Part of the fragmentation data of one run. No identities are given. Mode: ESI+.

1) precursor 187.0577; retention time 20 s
MZ	height
187.058	10000
172.057	1116
168.099	579
165.009	1322
144.111	868
141.956	1033
140.080	1116
128.989	950
128.072	2025
128.055	950
126.062	1322
85.064	1033

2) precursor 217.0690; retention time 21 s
MZ	height
217.068	10000
211.014	396
201.025	323
193.001	697
189.117	177
183.019	562
174.990	354
173.011	323
165.030	281
165.006	801
156.030	333
151.940	302
145.037	208
140.066	239
133.934	364
132.072	271
118.074	187
96.081	250
84.960	166

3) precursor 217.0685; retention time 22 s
MZ	height
217.069	10000
213.015	564
211.087	410
211.015	2820
210.977	385
209.035	487
201.089	743
194.011	1000
193.907	564
193.003	6460
191.021	948
184.010	590
183.018	948
174.992	1692
165.007	1230
160.041	590
154.020	820
146.996	2666
138.064	743
128.985	2744
126.049	1025
125.986	410
118.100	769
116.070	538
100.991	2179
85.018	1000
84.962	872
80.946	769

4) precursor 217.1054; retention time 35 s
MZ	height
217.105	10000
201.133	778
177.012	636
176.977	1731
175.990	707
172.946	813
171.991	813
155.970	1096
149.018	989
133.103	1096
128.983	1166
125.988	707
116.070	954
84.960	2402

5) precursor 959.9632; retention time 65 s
MZ	height
959.965	10000
957.981	1720
957.833	679
944.884	950
926.704	769
922.008	543
921.958	634
900.925	679
891.404	679
844.922	769
842.879	1855
792.641	995
789.989	814
776.340	1583
762.164	950
758.706	498
757.722	1357
729.433	950
643.654	1131
579.195	950
524.611	814
524.002	860
456.801	634
399.824	950
268.104	1177
107.031	1267

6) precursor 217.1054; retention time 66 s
MZ	height
217.104	10000
211.002	573
200.092	745
194.947	1461
193.004	859
174.989	344
174.955	745
165.000	945
162.005	831
152.966	774
143.996	1548
130.967	945
128.073	831
125.984	1748
125.026	573
120.958	1031
84.960	717

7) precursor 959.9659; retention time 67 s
MZ	height
959.977	10000
958.026	540
957.935	1492
872.114	381
826.885	793
825.970	1270
811.692	413
790.003	508
787.750	698
730.533	1460
713.942	571
701.867	730
682.842	920
654.644	444
585.294	571
454.340	571
379.274	603
256.970	476
125.033	762

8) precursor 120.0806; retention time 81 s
MZ	height
120.081	10000
102.055	707

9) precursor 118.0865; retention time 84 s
MZ	height
118.088	10000
85.946	1070

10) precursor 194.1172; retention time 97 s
MZ	height
194.119	10000
187.005	404
182.925	472
176.985	562
171.007	674
166.985	404
166.947	450
159.010	427
156.975	517
152.907	359
144.962	539
135.044	4248
124.997	427
98.977	652
89.062	1236

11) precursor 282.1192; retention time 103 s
MZ	height
282.121	10000
265.253	1261
264.244	696
250.911	1434
247.237	1000
231.221	1130
196.998	782
183.926	1392
158.030	1174
155.062	913
151.060	1044
150.079	9609
133.080	1218
132.061	1522
123.079	826

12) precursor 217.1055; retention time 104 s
MZ	height
217.106	10000
202.108	548
194.961	333
193.971	489
188.958	411
169.964	685
155.995	489
145.991	352
145.977	450
130.048	568
124.075	509
116.035	685
97.061	470
90.054	548
84.958	411

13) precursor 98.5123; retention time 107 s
MZ	height
98.513	10000
96.009	2213
90.948	567
88.509	549
87.004	2048

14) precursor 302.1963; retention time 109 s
MZ	height
302.194	10000
285.003	513
274.862	1068
273.849	812
261.031	684
260.966	812
253.883	769
240.136	983
236.046	726
202.104	1752
184.012	1282
153.091	726
128.166	1154
128.105	4573
127.126	684
123.117	4829
123.093	684
103.101	1538
102.090	1538

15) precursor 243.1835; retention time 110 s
MZ	height
243.182	10000
239.946	385
226.150	540
220.956	520
220.889	231
219.946	732
204.005	790
202.105	2717
193.140	1580
189.054	462
185.240	251
177.956	424
165.071	443
164.162	636
164.074	443
162.079	520
159.984	366
146.057	462
145.053	520
132.973	405
87.962	424
81.066	540

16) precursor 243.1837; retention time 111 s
MZ	height
243.182	10000
239.987	349
218.981	286
212.967	222
199.978	296
193.133	402
185.168	381
183.100	222
175.997	243
150.974	286
143.058	190
142.087	339
129.985	222
128.108	233
123.122	1005
122.900	275
110.104	286
103.093	317
102.090	2380

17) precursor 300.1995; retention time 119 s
MZ	height
300.197	10000
298.184	679
281.004	470
249.018	679
245.150	1985
242.140	966
238.979	783
222.873	574
217.989	496
217.124	914
216.120	3186
202.107	1593
193.139	4255
185.179	548
168.025	470
166.162	601
159.068	1593
156.105	522
148.123	522
144.095	1227
143.094	3943
127.077	652
123.119	522
112.871	1305
110.069	731
95.080	548
85.064	1880
84.080	731

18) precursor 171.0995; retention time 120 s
MZ	height
171.097	10000
149.944	942
148.977	901
148.016	1229
147.990	1107
143.999	1025
131.933	738
130.008	779
110.066	1147
106.933	451
105.984	1188
103.950	1066
102.971	1229
90.903	1025

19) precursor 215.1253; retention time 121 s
MZ	height
215.126	10000
196.054	305
193.029	457
192.966	355
190.952	321
172.957	880
172.078	660

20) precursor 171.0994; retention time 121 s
MZ	height
171.098	10000
150.013	1697
148.015	3257
138.044	1331
130.009	1101
105.032	826
95.052	1376
74.928	780

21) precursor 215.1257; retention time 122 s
MZ	height
215.126	10000
199.128	559
191.056	667
174.997	473
174.958	753
149.934	989
133.930	602
95.015	473
84.959	1053

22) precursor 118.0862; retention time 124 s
MZ	height
118.087	10000
106.021	1218
98.021	1565
76.999	696
76.928	1087

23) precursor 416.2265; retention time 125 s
MZ	height
416.227	10000
413.336	806
394.780	579
382.913	680
380.759	554
371.943	579
367.143	680
342.990	579
342.425	907
311.938	680
309.142	1008
295.192	706
284.851	630
283.173	630
241.147	781
239.017	706
228.111	630
218.126	579
216.124	4434
202.113	3198
182.035	756
174.904	680
167.056	554
161.083	579
145.049	1260
133.088	579
123.120	1058
87.045	554

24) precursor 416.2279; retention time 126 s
MZ	height
416.230	10000
375.919	682
375.113	390
363.971	546
362.708	546
361.135	468
358.753	468
355.056	565
354.084	507
331.971	546
319.010	390
309.921	526
284.851	390
277.086	546
268.865	721
267.146	429
265.164	409
253.115	487
234.017	468
216.126	1345
204.090	565
203.107	370
202.109	2983
176.085	429
174.123	507
123.118	585
102.093	429
79.055	526

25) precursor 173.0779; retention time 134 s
MZ	height
173.077	10000
164.948	553
161.034	509
156.089	420
154.091	1084
152.023	553
150.014	5708
149.943	775
147.025	597
143.989	840
133.043	840
132.002	2544
131.928	1239
131.017	620
109.099	464
76.041	1261
74.974	464

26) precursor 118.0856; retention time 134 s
MZ	height
118.088	10000
107.012	1150
106.930	697
105.024	941
98.015	1219
94.011	906
91.052	627

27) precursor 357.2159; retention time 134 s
MZ	height
357.217	10000
355.250	1580
350.235	437
340.994	656
333.113	538
332.084	689
295.368	504
291.197	471
259.019	840
252.123	538
250.154	6353
243.049	605
217.132	571
217.114	521
216.121	2639
209.965	437
202.107	2101
167.009	588
166.084	437
161.074	538
159.064	1160
156.112	756
143.094	2722
131.079	588
130.071	622
126.054	1261
123.114	1177
115.040	521

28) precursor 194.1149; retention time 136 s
MZ	height
194.117	10000
188.916	846
175.094	884
167.074	884
157.999	769
148.014	1115
141.994	731
135.043	846
106.861	654
98.973	615
95.084	1077
89.058	2230

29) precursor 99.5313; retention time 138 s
MZ	height
97.028	2318
96.009	10000
88.023	1202
88.001	1288
87.002	3777
86.983	1416

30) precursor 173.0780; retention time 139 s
MZ	height
173.078	10000
167.972	379
154.968	828
154.088	655
153.960	586
150.012	3345
149.939	862
149.921	897
132.006	793
131.926	1207
130.059	828

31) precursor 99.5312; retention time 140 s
MZ	height
96.010	2791
88.021	5425
87.006	10000
77.999	2094

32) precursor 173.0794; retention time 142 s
MZ	height
173.078	10000
150.036	810
150.016	810
149.939	916
133.011	634
131.999	2042
131.939	1655
128.018	1373
127.078	1091
125.962	704
115.042	1057
104.007	563
84.956	493

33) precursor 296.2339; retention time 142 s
MZ	height
296.235	10000
287.123	464
254.037	490
253.965	799
245.059	645
223.032	515
220.038	515
218.989	619
213.103	645
206.975	412
205.085	567
197.039	1031
192.956	1083
192.843	593
184.103	1340
184.024	515
179.013	541
150.091	696
149.015	464
136.056	361
131.080	670
124.088	3350
98.041	438
95.064	645
83.059	721

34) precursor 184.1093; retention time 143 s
MZ	height
184.111	10000
181.121	497
180.001	714
173.063	1087
169.016	807
168.991	839
162.976	776
162.005	745
160.975	963
159.970	4473
157.990	497
157.971	559
156.972	807
141.961	870
141.881	807
125.987	559
124.085	2920
113.965	590
98.970	1180
97.971	1118
90.950	714
84.961	901
84.939	931

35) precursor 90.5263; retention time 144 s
MZ	height
88.024	10000
87.937	1038
87.005	5020
79.082	657
79.018	3911
77.997	1107

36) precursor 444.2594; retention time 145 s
MZ	height
444.263	10000
428.988	1454
422.794	837
420.076	1146
419.974	1586
401.249	881
396.824	881
395.691	1366
388.269	1146
386.038	1101
377.895	2291
341.109	1057
332.106	1146
329.043	1982
314.992	1101
259.001	1454
256.159	705
251.072	925
247.082	837
230.147	3259
216.125	3040
191.962	881
184.132	1013
172.095	1101
159.071	925
136.009	1498
123.117	3303
99.041	1013

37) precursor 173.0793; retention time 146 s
MZ	height
173.076	10000
156.982	598
150.012	933
149.936	861
132.894	670
132.006	837
131.930	1747
131.895	526
102.971	407
101.940	526

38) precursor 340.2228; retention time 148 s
MZ	height
340.225	10000
313.176	623
306.170	623
305.174	1059
304.109	623
295.226	1433
294.910	872
294.214	1993
288.911	623
287.173	1028
280.960	872
255.992	841
251.980	872
245.056	748
230.993	748
223.071	1184
219.055	685
211.953	1059
195.927	592
184.107	1309
184.075	841
183.089	779
182.090	2212
168.075	934
164.080	1682
124.086	654
122.073	810
110.071	1526

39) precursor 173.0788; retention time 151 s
MZ	height
173.078	10000
170.072	1142
170.040	1038
162.047	1177
161.040	1315
150.018	969
149.940	1592
148.029	657
144.826	1418
137.965	623
130.987	554
130.061	831

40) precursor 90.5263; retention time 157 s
MZ	height
88.021	10000
87.874	509
87.005	4219
86.020	1672
79.020	2437
78.000	982

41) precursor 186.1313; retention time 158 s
MZ	height
186.130	7036
181.950	684
181.179	456
181.125	2852
181.107	837
179.978	837
177.018	608
163.112	10000
161.099	798
158.020	1103
155.056	1255
146.029	950
145.102	1635
144.991	1331
132.969	532
97.986	760

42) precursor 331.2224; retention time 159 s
MZ	height
331.222	10000
329.240	159
314.206	239
313.210	141
312.162	136
289.184	159
285.219	258
283.127	201
263.970	150
240.197	169
220.092	155
219.101	389
202.071	520
184.061	2615
173.089	319
171.064	141
165.128	141
162.977	131
160.079	173
159.074	525
157.069	173
156.068	328
142.050	1663
139.055	136
130.052	1091
128.133	169
114.056	141
79.022	164

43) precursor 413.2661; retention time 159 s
MZ	height
413.266	10000
411.296	209
409.011	209
381.355	209
354.075	258
338.906	279
277.977	209
255.216	1919
254.213	9922
241.118	803
193.927	209
172.096	223
144.066	363
143.089	600
142.087	4097
142.059	251

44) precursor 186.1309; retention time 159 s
MZ	height
186.130	2257
184.084	903
181.126	1389
181.012	729
167.021	938
164.120	868
164.105	972
163.939	1077
163.116	10000
163.040	938
160.979	1042
145.105	1180
143.999	2084
142.991	1146
142.006	729
140.981	903
136.950	972
136.090	972
135.941	833
135.006	833
134.978	833
130.993	729
129.074	764
121.030	729
99.051	1111
76.031	972
75.028	1423
75.015	868

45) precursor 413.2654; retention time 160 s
MZ	height
413.265	8892
411.221	275
401.688	220
339.218	243
300.112	275
255.220	1138
254.212	10000
254.176	699
241.122	934
237.979	322
231.897	243
206.967	228
201.121	251
193.089	369
161.211	228
144.158	220
144.065	345
142.087	3572
137.024	259

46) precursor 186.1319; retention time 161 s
MZ	height
186.131	2214
183.998	671
183.037	425
181.953	447
181.133	1566
180.957	716
177.022	380
168.916	1052
167.014	380
164.118	1432
164.094	604
163.114	10000
161.989	559
161.974	447
159.007	515
145.099	1006
144.954	537
139.988	380
135.084	649
125.985	537
107.051	447
102.967	783
99.063	559
97.033	604
95.015	559
89.040	1230
84.960	806
75.027	537

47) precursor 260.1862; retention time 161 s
MZ	height
260.188	5430
255.094	1151
254.833	648
223.049	1007
217.068	792
210.975	612
202.961	1331
200.918	432
200.213	432
200.023	1151
191.213	1115
186.998	1259
176.970	576
169.019	756
149.062	792
148.062	10000
148.037	1295
131.004	612
130.042	756
106.051	971
102.055	756
88.038	1655

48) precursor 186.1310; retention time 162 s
MZ	height
186.133	5059
182.127	879
182.086	606
181.127	1545
167.105	848
165.143	728
164.991	1091
163.116	10000
162.007	970
149.002	757
146.009	848
145.913	545
145.104	2939
137.051	970
135.086	757
128.098	909
127.094	2455
126.033	697
113.969	909
100.992	909
98.983	788
75.026	1030

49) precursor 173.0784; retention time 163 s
MZ	height
173.077	10000
167.957	906
156.015	574
151.940	725
150.015	3806
149.946	695
148.978	846
137.058	997
131.997	1057
131.921	815
99.079	876
89.907	544
84.959	544

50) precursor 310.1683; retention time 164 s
MZ	height
310.170	10000
308.216	638
307.681	745
290.208	681
286.074	574
285.844	638
283.087	490
276.038	787
274.101	1213
268.057	490
260.955	532
237.030	490
234.145	468
227.109	553
198.044	5830
187.927	532
182.081	574
177.025	447
168.864	425
160.066	574
150.969	681
139.026	638
138.021	8853
135.934	872
123.014	915
122.857	723
120.010	638
96.050	468

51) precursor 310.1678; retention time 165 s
MZ	height
310.167	10000
308.218	1415
303.878	1122
275.974	1512
258.041	1024
245.063	1366
244.924	1757
243.109	975
240.111	1122
238.070	1122
235.127	1464
225.045	1171
214.073	927
200.038	1366
198.043	4976
198.007	1171
196.020	1561
181.123	1610
180.035	1610
177.019	1024
171.022	927
166.995	1464
164.035	1268
163.116	1024
154.984	1366
143.046	1171
138.022	6050
113.055	1561

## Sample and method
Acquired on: maXis
Run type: pooled QC
Title: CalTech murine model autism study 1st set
